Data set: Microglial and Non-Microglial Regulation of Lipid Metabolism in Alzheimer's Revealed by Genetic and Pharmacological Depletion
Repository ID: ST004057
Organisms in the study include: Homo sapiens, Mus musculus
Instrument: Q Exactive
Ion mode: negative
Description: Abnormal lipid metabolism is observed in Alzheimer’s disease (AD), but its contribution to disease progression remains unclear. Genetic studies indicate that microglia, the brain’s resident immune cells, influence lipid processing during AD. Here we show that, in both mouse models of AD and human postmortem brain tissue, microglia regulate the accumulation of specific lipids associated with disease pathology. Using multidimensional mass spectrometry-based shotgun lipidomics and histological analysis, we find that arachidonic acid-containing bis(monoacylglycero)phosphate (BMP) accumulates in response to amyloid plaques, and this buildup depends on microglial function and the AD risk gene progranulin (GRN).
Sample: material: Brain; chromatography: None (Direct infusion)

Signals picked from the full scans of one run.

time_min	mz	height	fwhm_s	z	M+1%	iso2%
1.27	877.622	8.6e4	5	-	-	-
1.27	902.634	6.8e4	5	-	-	-
1.27	881.535	5.5e4	6	-	-	-
1.27	770.566	5.0e4	4	-	-	-
1.28	769.392	6.2e4	5	-	-	-
1.28	892.529	5.9e4	9	-	-	-
1.28	851.588	5.8e4	3	-	-	-
1.29	680.507	9.8e4	12	-	-	-
1.29	673.477	7.0e4	13	-	-	-
1.29	781.473	6.7e4	11	-	-	-
1.29	832.541	6.6e4	4	-	-	-
1.29	533.233	5.5e4	3	-	-	-
1.29	855.519	5.4e4	5	-	-	-
1.29	538.481	5.3e4	6	-	-	-
1.29	606.886	5.2e4	4	-	-	-
1.29	656.572	4.8e4	4	-	-	-
1.30	846.498	8.1e4	6	-	-	-
1.30	654.556	7.2e4	8	-	-	-
1.30	845.542	4.9e4	6	-	-	-
1.31	704.941	9.4e4	40	-	-	-
1.31	688.946	9.1e4	12	-	-	-
1.31	804.934	9.0e4	14	-	-	-
1.31	804.468	9.0e4	12	-	-	-
1.31	680.572	6.8e4	2	-	-	-
1.31	604.476	6.2e4	8	-	-	-
1.31	655.504	5.9e4	8	-	-	-
1.31	848.562	5.8e4	7	-	-	-
1.31	916.650	5.4e4	4	-	-	-
1.31	628.379	4.7e4	3	-	-	-
1.32	718.532	6.5e4	6	-	-	-
1.35	838.631	4.7e4	5	-	-	-
1.35	890.680	2.8e4	3	-	-	-
1.36	910.460	2.6e4	6	-	-	-
1.36	810.555	1.4e4	4	-	-	-
1.37	851.588	2.4e4	4	-	-	-
1.38	868.540	2.6e4	4	-	-	-
1.38	946.577	1.9e4	3	-	-	-
1.39	836.469	3.2e4	4	-	-	-
1.42	537.265	6.3e4	5	-	-	-
1.42	918.592	6.1e4	3	-	-	-
